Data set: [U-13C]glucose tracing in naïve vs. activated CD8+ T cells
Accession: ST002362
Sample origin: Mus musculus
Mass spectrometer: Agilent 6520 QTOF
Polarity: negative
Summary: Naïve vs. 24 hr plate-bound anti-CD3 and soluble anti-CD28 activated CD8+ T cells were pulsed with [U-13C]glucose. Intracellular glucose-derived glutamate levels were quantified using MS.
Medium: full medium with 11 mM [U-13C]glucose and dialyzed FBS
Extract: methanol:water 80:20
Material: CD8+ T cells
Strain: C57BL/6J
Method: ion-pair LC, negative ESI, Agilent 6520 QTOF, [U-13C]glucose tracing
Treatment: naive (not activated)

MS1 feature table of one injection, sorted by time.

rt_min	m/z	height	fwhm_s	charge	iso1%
1.45	549.021	1.1e3	11	-	-
1.46	361.005	3.1e3	4	1	17
1.46	387.013	1.4e3	5	-	-
1.46	421.012	1.3e3	5	-	-
1.46	471.011	1.2e3	2	-	-
1.46	404.158	1.2e3	2	-	-
1.46	218.995	1.1e3	6	-	-
1.46	365.015	1.1e3	2	-	-
1.46	342.269	2.6e3	1	1	21
1.46	346.182	1.8e3	2	-	-
1.52	185.083	2.4e3	2	-	-
1.53	313.245	1.8e3	2	-	-
1.53	338.103	1.2e3	2	-	-
1.53	553.027	1.1e3	2	-	-
1.54	407.263	1.5e3	2	1	28
1.54	477.018	1.4e3	2	-	-
1.54	493.019	1.2e3	2	-	-
1.54	319.005	1.6e3	3	-	-
1.54	491.015	1.1e3	2	-	-
1.54	303.006	1.1e3	1	-	-
1.55	409.006	1.6e3	3	-	-
1.55	379.005	1.5e3	2	-	-
1.55	307.006	1.2e3	2	-	-
1.55	517.015	1.2e3	3	-	-
1.55	473.009	2.0e3	8	-	-
1.55	317.002	1.6e3	8	-	-
1.55	278.991	1.5e3	3	-	-
1.55	429.013	1.4e3	7	-	-
1.55	313.001	1.4e3	4	-	-
1.55	445.015	1.4e3	3	1	21
1.55	459.011	1.4e3	1	-	-
1.55	363.006	1.4e3	3	-	-
1.55	465.019	1.5e3	3	-	-
1.55	527.025	1.2e3	4	-	-
1.56	136.863	2.3e3	3	-	-
1.56	377.006	1.6e3	2	-	-
1.56	479.018	1.4e3	6	-	-
1.56	351.004	1.9e3	2	-	-
1.57	531.018	1.5e3	10	-	-
1.57	311.005	1.4e3	5	-	-
1.57	385.006	1.6e3	2	-	-
1.57	501.025	1.6e3	3	-	-
1.57	397.010	1.6e3	6	-	-
1.57	477.016	1.4e3	4	-	-
1.57	535.022	1.3e3	15	-	-
1.57	195.812	1.3e3	5	-	-
1.57	553.022	1.3e3	10	-	-
1.57	503.020	1.1e3	3	-	-
1.57	539.014	1.1e3	4	-	-
1.58	363.010	1.5e3	2	-	-
1.58	305.009	1.5e3	2	-	-
1.58	493.015	1.3e3	3	-	-
1.58	236.994	1.3e3	4	-	-
1.58	549.024	1.2e3	4	-	-
1.58	138.020	2.1e3	2	-	-
1.58	331.002	1.9e3	4	-	-
1.58	467.016	1.6e3	6	-	-
1.58	483.019	1.6e3	4	-	-
1.58	197.809	1.6e3	5	-	-
1.58	295.001	1.3e3	4	-	-
1.58	226.989	3.4e3	3	-	-
1.58	264.998	2.5e3	12	-	-
1.58	441.012	1.5e3	5	-	-
1.58	251.003	1.2e3	2	-	-
1.59	277.147	3.0e3	2	1	17
1.59	407.007	2.0e3	6	-	-
1.59	319.002	2.0e3	2	-	-
1.59	513.019	1.4e3	6	-	-
1.59	218.993	1.4e3	1	-	-
1.59	495.019	1.3e3	7	-	-
1.59	234.996	1.3e3	7	-	-
1.59	463.014	1.3e3	6	-	-
1.59	228.996	1.2e3	2	-	-
1.59	353.007	1.5e3	3	-	-
1.59	347.000	1.5e3	5	-	-
1.59	315.006	1.4e3	3	-	-
1.59	252.998	1.1e3	5	-	-
1.60	378.999	2.4e3	4	-	-
1.60	337.014	2.1e3	5	-	-
1.60	505.017	1.7e3	5	-	-
1.60	533.024	1.5e3	12	-	-
1.60	281.000	1.4e3	5	-	-
1.60	565.023	1.1e3	3	-	-
1.60	328.998	2.1e3	4	-	-
1.60	256.995	1.9e3	4	-	-
1.60	287.003	1.6e3	6	-	-
1.60	499.020	1.4e3	11	-	-
1.60	234.991	1.3e3	3	-	-
1.60	545.020	1.2e3	6	-	-
1.60	567.022	1.2e3	6	-	-
1.60	411.006	2.1e3	8	-	-
1.60	417.016	2.0e3	5	-	-
1.60	413.017	1.6e3	2	-	-
1.60	537.019	1.5e3	7	-	-
1.60	349.006	1.4e3	7	1	21
1.60	367.011	1.4e3	3	-	-
1.61	277.002	1.8e3	7	-	-
1.61	409.008	1.6e3	11	-	-
1.61	551.027	1.4e3	16	-	-
1.61	327.008	1.3e3	2	-	-
1.61	545.026	1.2e3	15	-	-
1.61	253.146	3.0e3	1	-	-
1.61	241.007	2.2e3	7	-	-
1.61	525.020	1.3e3	7	-	-
1.62	487.019	2.2e3	15	1	17
1.62	501.023	1.9e3	12	-	-
1.62	481.020	1.5e3	6	-	-
1.62	485.016	1.5e3	11	-	-
1.62	539.024	1.1e3	2	-	-
1.62	417.015	2.1e3	13	1	20
1.62	451.018	1.9e3	6	-	-
1.62	441.008	1.9e3	8	-	-
1.62	395.008	1.7e3	13	-	-
1.62	353.009	1.7e3	9	-	-
1.62	447.022	1.6e3	11	-	-
1.62	449.016	1.6e3	8	-	-
1.62	299.005	1.5e3	7	-	-
1.62	459.019	1.4e3	4	-	-
1.62	463.019	1.4e3	10	-	-
1.62	511.019	1.2e3	4	-	-
1.62	527.021	1.1e3	7	-	-
1.62	547.024	1.1e3	7	-	-
1.62	355.013	3.5e3	12	1	14
1.62	469.021	2.2e3	12	-	-
1.62	365.016	1.8e3	11	-	-
1.62	427.013	1.7e3	8	-	-
1.62	445.017	1.7e3	4	-	-
1.62	413.011	1.7e3	13	-	-
1.62	218.996	1.5e3	7	-	-
1.62	569.025	1.5e3	7	-	-
1.62	497.024	1.5e3	9	1	22
1.62	517.019	1.4e3	10	-	-
1.62	509.020	1.4e3	12	-	-
1.62	515.026	1.3e3	11	-	-
1.62	207.004	1.1e3	7	-	-
1.62	555.023	1.1e3	16	-	-
1.63	421.015	2.1e3	12	-	-
1.63	415.013	2.0e3	6	-	-
1.63	399.014	1.6e3	8	-	-
1.63	263.000	1.5e3	4	-	-
1.63	117.019	1.4e3	1	-	-
1.63	285.001	1.4e3	7	-	-
1.63	513.027	1.3e3	3	-	-
1.63	191.007	1.2e3	5	-	-
1.63	561.031	1.1e3	8	-	-
1.63	132.994	1.1e3	3	-	-
1.63	361.002	3.6e3	12	1	11
1.63	405.015	2.7e3	17	1	18
1.63	419.019	2.4e3	8	-	-
1.63	278.990	2.2e3	5	-	-
1.63	433.019	2.1e3	14	-	-
1.63	369.015	1.8e3	4	-	-
1.63	475.015	1.7e3	13	-	-
1.63	383.016	1.7e3	14	-	-
1.63	313.003	1.7e3	1	-	-
1.63	367.007	1.6e3	2	-	-
1.63	331.006	1.5e3	2	-	-
1.63	507.019	1.4e3	8	-	-
1.63	529.029	1.2e3	8	-	-
1.63	253.002	1.2e3	1	-	-
1.64	377.007	2.7e3	7	-	-
1.64	379.002	2.5e3	7	-	-
1.64	337.014	2.4e3	12	-	-
1.64	385.010	1.8e3	8	-	-
1.64	367.013	1.8e3	3	-	-
1.64	363.009	1.8e3	6	-	-
1.64	483.023	1.8e3	13	-	-
1.64	403.015	1.7e3	16	1	29
1.64	329.000	1.7e3	2	-	-
1.64	471.014	1.7e3	6	-	-
1.64	467.014	1.6e3	4	-	-
1.64	493.013	1.3e3	6	-	-
1.64	231.003	1.3e3	2	-	-
1.64	565.024	1.1e3	5	-	-
1.64	423.009	2.7e3	12	1	17
1.64	437.017	2.6e3	13	-	-
1.64	387.018	2.4e3	10	-	-
1.64	451.022	1.9e3	10	-	-
1.64	381.010	1.7e3	12	-	-
1.64	247.002	1.7e3	8	-	-
1.64	461.017	1.6e3	11	-	-
1.64	236.994	1.5e3	2	-	-
1.64	267.002	1.5e3	1	-	-
1.64	235.000	1.2e3	2	-	-
1.64	255.014	1.1e3	2	-	-
1.64	293.002	1.1e3	6	-	-
1.64	297.993	1.1e3	8	-	-
1.64	375.007	2.9e3	12	-	-
1.64	335.006	1.7e3	10	-	-
1.64	349.003	1.5e3	2	-	-
1.64	505.024	1.4e3	2	-	-
1.64	229.000	1.2e3	7	-	-
1.64	525.024	1.1e3	12	-	-
1.65	393.007	2.7e3	13	1	19
1.65	435.015	1.9e3	8	-	-
1.65	439.015	1.9e3	18	-	-
1.65	431.014	1.7e3	9	-	-
1.65	295.002	1.7e3	10	-	-
1.65	311.002	1.5e3	9	-	-
1.65	315.010	1.3e3	3	-	-
